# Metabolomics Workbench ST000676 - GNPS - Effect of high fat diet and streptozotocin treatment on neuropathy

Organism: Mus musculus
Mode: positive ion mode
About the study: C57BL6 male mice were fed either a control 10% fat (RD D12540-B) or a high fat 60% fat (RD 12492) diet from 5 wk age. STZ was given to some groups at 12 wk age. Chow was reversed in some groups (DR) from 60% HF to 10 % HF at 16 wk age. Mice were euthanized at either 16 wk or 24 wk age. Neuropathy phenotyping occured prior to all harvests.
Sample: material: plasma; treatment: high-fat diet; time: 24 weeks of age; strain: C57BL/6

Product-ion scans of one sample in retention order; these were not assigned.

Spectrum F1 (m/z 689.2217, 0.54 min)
303.1222[2%]
381.1625[3%]
407.8556[2%]
409.1579[60%]
410.1694[4%]
411.1649[5%]
425.1332[100%]
437.1946[22%]
438.1945[1%]
453.1664[15%]
463.1680[4%]
627.0253[3%]
627.1564[1%]
629.2759[2%]

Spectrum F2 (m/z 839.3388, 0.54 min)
425.1351[63%]
451.7285[2%]
453.1663[100%]
839.3407[12%]

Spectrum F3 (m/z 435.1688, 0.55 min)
119.0852[24%]
120.0887[20%]
121.0917[6%]
135.0801[8%]
136.0837[8%]
137.0863[3%]
183.0402[3%]
229.0005[5%]
282.1380[2%]
283.1446[4%]
400.2096[3%]
417.2110[5%]
418.2191[100%]
435.1696[20%]

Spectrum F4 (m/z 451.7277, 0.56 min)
175.0228[18%]
331.1285[15%]
379.1143[16%]
416.3865[34%]
433.3183[100%]
434.1679[29%]
435.1770[86%]

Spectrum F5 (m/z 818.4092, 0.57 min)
105.0701[1%]
119.0854[10%]
135.0798[3%]
267.1225[2%]
281.1380[7%]
295.1168[2%]
387.1802[30%]
397.2006[2%]
404.2066[19%]
415.2111[100%]
432.2376[53%]
818.4098[27%]

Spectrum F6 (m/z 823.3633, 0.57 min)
409.1624[28%]
437.1933[100%]
823.3670[30%]

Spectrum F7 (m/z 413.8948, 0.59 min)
88.1103[38%]
119.0859[100%]
133.0644[36%]
135.0820[6%]
229.0822[29%]
263.1199[83%]
354.1006[36%]
397.1980[62%]

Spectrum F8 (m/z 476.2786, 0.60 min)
59.0618[8%]
60.0643[3%]
119.0856[14%]
121.0892[2%]
133.0845[2%]
135.0829[2%]
173.0648[2%]
249.1122[2%]
307.1370[2%]
416.2094[2%]
417.2170[4%]
441.2032[5%]
459.2162[26%]
476.2750[100%]

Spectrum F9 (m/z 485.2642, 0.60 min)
71.0622[29%]
99.0989[2%]
124.9905[3%]
185.0265[3%]
245.0435[4%]
283.1779[3%]
284.1750[5%]
381.0682[3%]
425.0786[3%]
425.1300[9%]
450.3854[3%]
468.3333[6%]
468.3569[6%]
485.2642[100%]

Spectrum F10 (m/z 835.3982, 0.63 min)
420.2072[1%]
420.2291[2%]
421.2166[100%]
437.1914[4%]
453.1655[53%]
775.3894[1%]

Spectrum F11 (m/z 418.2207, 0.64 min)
119.0849[37%]
120.0885[32%]
121.0932[10%]
133.0630[3%]
135.0798[3%]
136.0833[3%]
137.0881[2%]
267.1185[2%]
297.1301[2%]
327.1537[2%]
383.2218[4%]
401.1985[3%]
401.3437[2%]
418.2196[100%]

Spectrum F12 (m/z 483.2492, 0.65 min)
69.0460[26%]
119.0845[10%]
133.0685[2%]
135.0807[3%]
295.1084[2%]
332.1252[1%]
378.0926[1%]
388.1899[2%]
415.2129[26%]
434.1566[4%]
434.1757[1%]
466.1841[15%]
466.2720[2%]
483.2493[100%]

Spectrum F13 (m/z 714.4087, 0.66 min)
163.1456[4%]
163.1534[3%]
283.1718[31%]
300.1243[3%]
300.2002[56%]
300.2886[7%]
415.2027[6%]
416.2133[3%]
432.2316[8%]
437.1912[12%]
453.1732[6%]
563.2270[2%]
654.1027[4%]
714.4061[100%]

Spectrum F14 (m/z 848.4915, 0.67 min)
119.0858[15%]
120.0891[7%]
135.0804[4%]
281.1387[8%]
282.1417[6%]
283.1438[2%]
295.1169[2%]
398.2041[2%]
415.2123[75%]
416.2161[100%]
417.2194[73%]
432.2391[40%]
433.2429[54%]
434.2456[40%]

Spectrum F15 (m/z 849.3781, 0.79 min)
119.0854[15%]
120.0890[8%]
415.2110[49%]
416.2148[100%]
417.2171[97%]
418.2188[44%]
432.2393[14%]
433.2406[25%]
434.2435[27%]
435.1710[90%]
435.2485[15%]
437.1930[78%]
453.1667[9%]
849.3757[33%]

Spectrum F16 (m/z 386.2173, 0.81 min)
83.0509[6%]
133.0639[1%]
175.0158[5%]
183.1154[1%]
201.1257[1%]
227.0469[3%]
257.0580[8%]
313.1217[91%]
351.1976[2%]
369.1844[100%]

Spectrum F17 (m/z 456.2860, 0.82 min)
59.0634[40%]
88.0792[5%]
88.1120[100%]
133.0847[6%]
177.1096[5%]
201.1846[6%]
221.1417[6%]
245.2115[11%]
327.1998[9%]
397.1930[5%]
421.3561[6%]
439.2411[6%]
439.3282[51%]
454.7262[4%]

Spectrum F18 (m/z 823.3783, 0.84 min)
407.1833[2%]
408.1867[2%]
409.1733[26%]
437.1941[100%]
438.1974[3%]
439.2021[2%]
453.1681[2%]
455.1656[2%]
823.3797[59%]

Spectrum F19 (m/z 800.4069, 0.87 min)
119.0851[9%]
135.0797[2%]
219.1018[1%]
281.1383[6%]
295.1155[1%]
313.1193[8%]
369.1812[49%]
386.2075[25%]
397.1996[2%]
415.2107[100%]
432.2379[29%]
449.1480[3%]
522.2380[2%]
800.4139[30%]

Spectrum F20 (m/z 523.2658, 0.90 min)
260.9936[2%]
337.0192[2%]
337.0358[2%]
338.0239[4%]
386.1678[2%]
393.0875[10%]
394.0904[18%]
437.1891[3%]
438.1931[2%]
449.1516[14%]
450.1514[56%]
461.1909[1%]
506.2230[10%]
523.2638[100%]

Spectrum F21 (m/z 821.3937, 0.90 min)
407.1325[1%]
407.1825[75%]
437.1933[100%]
453.1695[11%]
821.3859[44%]

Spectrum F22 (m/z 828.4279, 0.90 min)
119.0855[10%]
207.1024[2%]
263.1276[15%]
281.1412[2%]
372.3071[1%]
397.2010[81%]
413.2622[3%]
414.2280[100%]
415.2130[33%]
432.2383[15%]
437.1929[4%]
438.1923[3%]
460.2657[3%]
828.4315[36%]

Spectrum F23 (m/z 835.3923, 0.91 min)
419.1871[4%]
420.1888[7%]
421.2088[99%]
437.1936[100%]
438.1887[1%]
453.1721[3%]
775.3931[2%]
835.3994[92%]

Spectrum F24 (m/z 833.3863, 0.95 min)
419.1808[100%]
421.2076[2%]
435.1650[7%]
437.1924[36%]
465.2103[1%]
479.2445[1%]
773.0806[1%]
773.3838[3%]
833.3836[28%]

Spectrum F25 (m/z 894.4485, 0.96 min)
420.1785[3%]
437.1914[12%]
438.1997[8%]
479.2401[74%]
479.2941[4%]
480.2421[100%]
495.2155[5%]
496.2176[4%]
497.2207[2%]
616.1829[30%]
770.1169[3%]
832.1590[3%]
832.2143[2%]
894.4495[88%]

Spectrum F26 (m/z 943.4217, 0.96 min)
437.1894[34%]
438.2026[4%]
439.1914[2%]
439.2137[3%]
453.1688[2%]
473.1447[56%]
529.2062[100%]
529.2968[2%]
545.1789[4%]
837.3790[1%]
881.2362[2%]
883.3944[1%]
926.3807[2%]
943.4097[87%]

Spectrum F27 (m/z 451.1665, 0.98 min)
119.0842[5%]
120.0878[2%]
165.0316[2%]
175.0140[3%]
275.0690[2%]
331.1308[13%]
339.0384[2%]
369.1790[1%]
377.0890[7%]
387.1909[4%]
395.1013[22%]
433.1595[7%]
434.1809[19%]
451.1608[100%]

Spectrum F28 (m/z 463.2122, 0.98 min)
59.0631[14%]
380.9481[3%]
403.1415[3%]
403.2181[2%]
418.2229[2%]
421.1776[1%]
422.1693[5%]
422.1865[3%]
422.2117[2%]
433.1967[2%]
445.3320[2%]
446.1175[3%]
446.1689[2%]
463.2118[100%]

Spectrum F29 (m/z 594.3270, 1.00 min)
88.1128[10%]
149.0233[3%]
279.1599[3%]
281.1575[2%]
281.2467[5%]
299.2575[6%]
316.2845[4%]
451.1650[2%]
467.1528[3%]
538.2802[8%]
577.2446[5%]
577.2775[11%]
577.3184[3%]
594.3299[100%]

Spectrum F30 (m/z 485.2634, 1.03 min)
59.0634[65%]
71.0616[40%]
88.1122[100%]
89.1135[36%]
177.1175[24%]
283.1798[18%]
327.1996[14%]
328.2076[12%]
414.3364[12%]
422.8842[9%]
432.3609[34%]
440.8838[9%]
468.1728[10%]
468.3725[97%]

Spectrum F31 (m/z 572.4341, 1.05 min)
89.0608[2%]
133.0859[5%]
177.1097[3%]
184.0736[1%]
186.0742[1%]
274.2733[1%]
371.2245[2%]
415.2521[12%]
490.2900[1%]
513.1834[2%]
513.2473[1%]
555.4180[12%]
570.5995[1%]
572.4341[100%]

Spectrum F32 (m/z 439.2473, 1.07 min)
69.0379[2%]
83.0501[2%]
111.0442[6%]
113.0572[2%]
117.0685[3%]
119.0851[100%]
133.0654[12%]
177.0886[3%]
261.1093[44%]
263.1241[2%]
305.1703[6%]
319.1686[3%]
379.2021[4%]
439.2437[71%]

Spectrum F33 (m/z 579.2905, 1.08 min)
123.0921[3%]
184.0725[7%]
301.1400[100%]
395.1014[2%]
407.2621[2%]
449.1641[2%]
509.2205[3%]
519.2316[2%]
521.3373[9%]
531.2468[3%]
562.2228[1%]
562.2764[1%]
568.3461[6%]
579.2928[38%]

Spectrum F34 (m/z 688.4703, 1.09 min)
274.2735[100%]
585.1816[2%]
590.3306[9%]
606.3015[8%]
628.2807[1%]
671.2857[2%]
671.4711[1%]

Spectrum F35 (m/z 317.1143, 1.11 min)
71.0877[3%]
123.1183[3%]
134.1066[3%]
156.1462[3%]
246.2310[11%]
254.2627[6%]
256.9648[9%]
263.2368[3%]
264.2377[13%]
281.2488[12%]
282.2509[100%]
299.2604[5%]
300.2614[52%]
317.1148[58%]

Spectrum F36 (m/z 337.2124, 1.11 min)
59.0630[99%]
59.0854[2%]
119.0864[4%]
133.0629[16%]
144.0950[4%]
157.0961[4%]
159.1120[3%]
187.1112[8%]
201.0433[2%]
214.9511[3%]
216.9512[3%]
256.9561[3%]
279.1017[6%]
337.2136[100%]

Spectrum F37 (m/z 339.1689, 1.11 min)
59.0630[21%]
60.0647[9%]
98.9762[12%]
128.0650[10%]
129.0691[28%]
147.0825[9%]
158.9927[15%]
227.0467[100%]
256.9616[60%]
278.9587[21%]
279.0341[8%]
283.0979[16%]
283.1133[97%]
321.2104[9%]

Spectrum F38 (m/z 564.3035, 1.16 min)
104.1095[5%]
119.0921[4%]
184.0746[3%]
367.1836[4%]
413.1872[6%]
461.1982[12%]
461.2222[3%]
503.1818[18%]
505.2302[13%]
520.3237[3%]
520.3392[4%]
546.3398[5%]
547.2738[14%]
564.3110[100%]

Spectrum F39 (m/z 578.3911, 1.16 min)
184.0726[37%]
502.3307[4%]
507.2459[1%]
520.3392[100%]
531.2513[1%]
566.3227[3%]
578.3922[17%]

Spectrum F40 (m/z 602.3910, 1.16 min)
184.0729[29%]
526.3308[4%]
544.3391[100%]
602.3910[17%]

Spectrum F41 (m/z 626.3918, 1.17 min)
104.1070[2%]
184.0729[15%]
550.3270[7%]
568.3394[100%]
626.3923[14%]

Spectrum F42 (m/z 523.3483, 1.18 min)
87.1011[1%]
127.0038[1%]
184.0710[17%]
185.0751[13%]
186.0776[15%]
187.0803[4%]
337.2809[1%]
505.3313[3%]
505.3528[1%]
520.3516[1%]
521.6854[1%]
523.3483[100%]

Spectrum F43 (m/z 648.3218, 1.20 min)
104.1051[3%]
146.9802[3%]
184.0712[1%]
361.2819[1%]
383.2628[2%]
485.2033[18%]
507.2468[40%]
542.3450[1%]
564.5114[2%]
566.3202[100%]
588.3046[12%]
590.3032[2%]
590.3217[3%]
648.3212[93%]

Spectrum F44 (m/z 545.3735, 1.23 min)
60.0830[1%]
86.0974[5%]
87.1008[1%]
104.1079[19%]
105.1110[5%]
124.9998[8%]
166.0617[3%]
184.0729[100%]
185.0760[46%]
258.1093[3%]
259.1138[1%]
362.2757[1%]
527.3326[62%]
543.6034[7%]

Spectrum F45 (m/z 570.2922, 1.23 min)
86.0960[3%]
104.1072[12%]
105.1106[4%]
124.9998[4%]
184.0731[100%]
185.0768[34%]
186.0777[20%]
552.3361[46%]
568.5245[4%]

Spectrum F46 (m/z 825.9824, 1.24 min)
104.1070[5%]
483.2458[25%]
507.2486[23%]
508.2407[3%]
520.3396[9%]
531.2635[3%]
542.3231[100%]
543.3257[4%]
544.3376[19%]
545.3400[3%]
566.3200[97%]
568.3406[13%]
590.3225[45%]
825.9847[98%]

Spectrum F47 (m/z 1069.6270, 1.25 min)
184.0721[3%]
526.3359[3%]
542.3145[2%]
543.3227[2%]
544.3391[100%]
568.3386[23%]
1063.6869[2%]
1069.6315[84%]

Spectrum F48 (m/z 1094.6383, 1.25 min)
184.0710[1%]
544.3345[1%]
550.3319[1%]
551.3300[1%]
558.2961[1%]
568.3370[33%]
569.3416[37%]
582.3044[1%]
823.0011[1%]
834.9741[1%]
1063.6514[1%]
1086.6740[1%]
1091.1329[1%]
1094.6421[100%]

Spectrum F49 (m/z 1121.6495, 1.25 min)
542.3228[4%]
544.3338[2%]
566.3242[7%]
568.3266[3%]
568.3485[2%]
590.3246[7%]
1061.6473[2%]
1063.6709[100%]
1085.6506[4%]
1109.6421[15%]
1109.6910[3%]
1110.6443[4%]
1111.6724[6%]
1121.6492[41%]

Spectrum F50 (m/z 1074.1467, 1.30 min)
483.2451[4%]
520.3386[14%]
521.3423[5%]
542.3240[23%]
543.3303[8%]
544.3401[9%]
566.3241[10%]
567.3254[2%]
1039.6776[3%]
1061.6530[32%]
1062.6628[24%]
1063.6547[5%]
1063.6865[7%]
1074.1429[100%]

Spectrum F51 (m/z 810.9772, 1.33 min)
104.1069[3%]
502.3268[1%]
520.3457[1%]
526.3282[1%]
539.3144[2%]
551.3087[2%]
558.2858[1%]
559.2957[1%]
793.5247[1%]
810.9748[100%]

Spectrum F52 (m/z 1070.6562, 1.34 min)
184.0719[2%]
526.3316[3%]
527.3330[2%]
542.3151[2%]
543.3200[1%]
544.3378[94%]
545.3412[100%]
568.3361[28%]
569.3412[32%]

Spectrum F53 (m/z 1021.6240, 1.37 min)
184.0727[2%]
496.3400[4%]
502.3302[2%]
520.3394[100%]
544.3394[24%]
1021.6258[62%]

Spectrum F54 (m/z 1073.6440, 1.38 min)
483.2471[2%]
520.3387[18%]
542.3208[24%]
543.3228[2%]
544.3417[10%]
545.3413[3%]
546.3511[3%]
547.3544[2%]
548.2680[3%]
566.3229[11%]
1015.6691[9%]
1061.6572[35%]
1070.2336[1%]
1073.6398[100%]

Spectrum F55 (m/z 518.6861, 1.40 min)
86.0953[3%]
146.9813[25%]
184.0744[3%]
239.2401[2%]
313.2713[41%]
335.2541[3%]
455.1848[5%]
459.2474[100%]
460.2533[2%]
473.1876[2%]

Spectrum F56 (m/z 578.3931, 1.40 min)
104.1077[2%]
184.0731[11%]
502.3279[8%]
520.3381[100%]
578.3912[13%]

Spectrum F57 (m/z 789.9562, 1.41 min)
104.1077[5%]
184.0759[7%]
459.2491[6%]
483.2450[24%]
496.3256[5%]
496.3502[4%]
518.3121[35%]
520.3382[91%]
542.3214[100%]
543.3286[7%]
544.3134[5%]
544.3381[8%]
551.3014[4%]
789.9659[66%]

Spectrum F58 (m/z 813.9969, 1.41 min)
104.1062[3%]
483.2507[21%]
507.2221[2%]
507.2448[9%]
518.3224[2%]
520.3385[7%]
542.3207[100%]
543.3076[2%]
543.3351[3%]
544.3398[13%]
563.3120[2%]
566.3211[58%]
567.3128[2%]
568.3212[2%]

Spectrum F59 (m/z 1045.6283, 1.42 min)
184.0722[2%]
502.3328[2%]
518.6830[1%]
520.3392[77%]
526.3376[3%]
542.3241[3%]
543.3236[4%]
544.3376[61%]
568.3392[3%]
1039.6698[1%]
1045.6327[100%]

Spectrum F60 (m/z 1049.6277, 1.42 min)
483.2622[3%]
518.3253[3%]
520.3376[20%]
521.3355[4%]
522.3415[4%]
524.2667[4%]
542.3201[14%]
543.3282[3%]
546.3420[4%]
547.3552[4%]
548.2808[7%]
572.3553[2%]
1037.6533[14%]
1049.6401[100%]

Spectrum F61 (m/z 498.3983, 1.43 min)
86.0971[2%]
124.9990[4%]
133.0854[2%]
184.0727[100%]
185.0757[49%]
186.0768[40%]
327.2017[4%]
480.3346[12%]
481.3764[7%]

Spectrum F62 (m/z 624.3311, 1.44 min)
104.1069[3%]
184.0713[4%]
337.2773[1%]
439.2216[1%]
461.2052[29%]
483.2480[35%]
496.3495[1%]
503.1848[11%]
540.6017[1%]
542.3220[100%]
562.2047[1%]
562.2297[2%]
564.2328[5%]
564.3025[15%]

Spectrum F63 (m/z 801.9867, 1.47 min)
104.1075[3%]
459.2478[6%]
483.2513[18%]
507.2436[4%]
518.3239[25%]
520.3387[11%]
542.3211[100%]
543.3130[3%]
543.3362[4%]
544.3518[3%]
566.3232[25%]
568.3371[6%]
568.3582[4%]
801.9757[72%]

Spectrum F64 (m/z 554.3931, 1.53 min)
104.1071[3%]
184.0730[18%]
478.3290[9%]
496.3388[100%]
554.3925[14%]

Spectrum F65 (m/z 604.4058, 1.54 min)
104.1082[2%]
184.0726[11%]
528.3447[5%]
546.3552[100%]
604.4072[17%]

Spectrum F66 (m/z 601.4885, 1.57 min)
89.0607[14%]
133.0861[31%]
134.0888[7%]
177.1123[18%]
178.1156[7%]
371.2278[6%]
415.2545[71%]
416.2599[100%]
438.2038[14%]
460.2519[25%]
518.3192[10%]
519.3270[66%]
541.3089[8%]
584.4500[23%]

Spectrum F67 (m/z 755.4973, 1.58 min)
104.1068[4%]
184.0740[9%]
459.2483[20%]
460.2539[7%]
478.3343[3%]
479.3279[2%]
496.3383[79%]
497.3442[34%]
510.3617[2%]
518.3231[100%]
519.3255[39%]
599.4490[1%]
755.4927[36%]

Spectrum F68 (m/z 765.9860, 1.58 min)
104.1071[2%]
459.2468[21%]
518.3223[100%]
519.3269[2%]
765.9850[27%]

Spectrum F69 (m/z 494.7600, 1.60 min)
104.1072[4%]
136.9387[10%]
184.0730[68%]
229.0044[66%]
431.1821[26%]
435.1777[22%]
476.2998[100%]
477.1958[18%]
478.3172[27%]

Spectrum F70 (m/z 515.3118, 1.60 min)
104.1075[9%]
162.9460[2%]
184.0717[1%]
240.0991[2%]
313.2762[3%]
316.9506[1%]
419.1816[2%]
431.1855[4%]
475.2065[1%]
478.2529[2%]
478.2756[1%]
478.3315[14%]
485.7747[6%]
515.3140[100%]

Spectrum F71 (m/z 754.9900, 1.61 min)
104.1078[3%]
184.0733[6%]
459.2469[20%]
478.3277[5%]
496.3388[73%]
497.3450[1%]
518.3219[100%]
519.3262[2%]
599.4448[2%]
754.9907[13%]

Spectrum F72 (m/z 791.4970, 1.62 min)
133.0870[7%]
221.1384[6%]
265.1691[5%]
459.2460[22%]
509.2521[8%]
510.2752[10%]
518.3225[100%]
519.3243[41%]
568.3364[38%]
569.3420[24%]
591.3581[18%]
592.3594[32%]
774.5683[6%]
791.4866[43%]

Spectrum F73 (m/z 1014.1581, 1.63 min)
104.1084[2%]
459.2492[24%]
460.2514[5%]
510.3610[1%]
518.3223[100%]
519.3251[38%]
599.4424[2%]
1011.4204[2%]
1014.1556[82%]

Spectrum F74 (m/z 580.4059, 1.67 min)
104.1072[2%]
184.0728[25%]
504.3457[5%]
522.3553[100%]

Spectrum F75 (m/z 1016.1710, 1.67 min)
459.2455[2%]
496.3397[15%]
497.3425[5%]
518.3206[10%]
519.3241[8%]
520.3313[6%]
522.3530[5%]
523.3612[2%]
544.3383[2%]
991.6678[28%]
992.6763[28%]
1013.6465[35%]
1014.6473[38%]
1016.1635[100%]

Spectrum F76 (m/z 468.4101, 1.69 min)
89.0608[12%]
133.0861[21%]
177.1118[11%]
195.1227[3%]
221.1375[1%]
239.1490[3%]
265.1645[1%]
283.1758[100%]
451.3645[36%]
466.9036[1%]

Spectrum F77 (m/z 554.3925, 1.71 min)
104.1074[3%]
184.0731[12%]
478.3281[9%]
496.3393[100%]
554.3929[14%]

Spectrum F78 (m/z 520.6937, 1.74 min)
86.0972[4%]
104.1078[22%]
124.9996[5%]
184.0730[100%]
337.2697[3%]
459.2484[9%]
460.2516[14%]
461.2527[64%]
485.2626[7%]
496.3394[24%]
497.3454[5%]
502.3283[31%]
518.3220[26%]
518.6744[4%]

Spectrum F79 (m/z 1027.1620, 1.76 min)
104.1077[3%]
459.2346[3%]
459.2561[2%]
485.2732[2%]
518.3199[32%]
519.3265[9%]
523.3535[2%]
532.3315[4%]
532.3589[3%]
544.3351[20%]
545.3444[5%]
1013.6512[28%]
1014.6512[21%]
1027.1553[100%]

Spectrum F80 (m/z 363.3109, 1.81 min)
57.0776[3%]
59.0632[5%]
89.0585[33%]
133.0848[14%]
149.0252[7%]
195.1211[70%]
251.0546[13%]
259.1460[3%]
281.1735[100%]
285.1634[16%]
322.1938[4%]

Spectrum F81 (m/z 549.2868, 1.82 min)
59.0621[13%]
86.0953[2%]
104.1071[2%]
124.9997[3%]
184.0731[86%]
185.0767[18%]
366.3094[3%]
437.1903[2%]
485.2607[2%]
490.2586[2%]
504.3457[5%]
531.3531[8%]
531.3929[2%]
549.2795[100%]

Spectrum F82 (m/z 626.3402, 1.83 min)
104.1088[4%]
146.9812[1%]
184.0715[2%]
463.2198[27%]
485.2630[34%]
523.2464[1%]
544.3365[100%]
566.3200[13%]
568.3447[10%]
624.3705[1%]
626.3392[82%]

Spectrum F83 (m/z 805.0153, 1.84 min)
104.1072[1%]
485.2606[18%]
486.2635[1%]
544.3373[100%]
545.3338[2%]
805.0088[28%]

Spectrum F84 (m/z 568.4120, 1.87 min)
104.1063[3%]
184.0720[24%]
492.3470[5%]
509.2614[4%]
510.3569[100%]
550.3283[2%]
568.4110[16%]

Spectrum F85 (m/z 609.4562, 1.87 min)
104.1077[2%]
184.0728[13%]
446.2359[1%]
492.3457[2%]
497.3461[1%]
504.3391[3%]
504.3615[2%]
510.3694[1%]
520.6982[2%]
522.3547[100%]
549.3279[2%]
551.3610[2%]
551.3879[1%]
609.4576[3%]

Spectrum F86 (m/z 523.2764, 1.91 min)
59.0624[3%]
86.0972[3%]
104.1072[22%]
105.1102[6%]
124.9996[5%]
184.0730[100%]
185.0758[29%]
258.1100[2%]
340.2929[6%]
446.2736[3%]
505.3492[62%]
521.6978[5%]

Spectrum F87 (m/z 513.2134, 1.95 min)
104.1080[1%]
184.0725[4%]
185.0767[3%]
186.0768[3%]
393.1839[2%]
457.1523[100%]
495.3441[2%]
513.2156[45%]

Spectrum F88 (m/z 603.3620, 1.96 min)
184.0706[3%]
301.1423[18%]
324.1847[2%]
325.2090[100%]
325.3627[3%]
420.2930[3%]
451.2183[2%]
544.2656[4%]
544.3133[2%]
545.3157[2%]
545.3544[8%]
547.3511[3%]
586.3067[1%]
603.3646[66%]

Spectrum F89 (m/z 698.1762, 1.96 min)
184.0760[3%]
521.1412[10%]
532.3487[2%]
579.1461[1%]
580.3427[1%]
580.3647[3%]
594.1674[16%]
638.1592[100%]
656.1724[11%]
698.1768[61%]

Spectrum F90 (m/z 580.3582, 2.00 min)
86.0984[1%]
104.1076[1%]
124.9985[1%]
184.0726[26%]
301.1411[8%]
302.1436[8%]
302.3007[1%]
461.2455[1%]
504.3478[2%]
522.3547[45%]
580.3621[100%]

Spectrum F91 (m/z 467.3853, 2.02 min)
59.0621[33%]
235.1312[3%]
319.2081[3%]
327.9638[3%]
389.2942[4%]
404.3486[3%]
404.3661[6%]
414.3401[6%]
414.3624[7%]
432.3533[4%]
450.2472[6%]
450.3685[9%]
467.3838[100%]
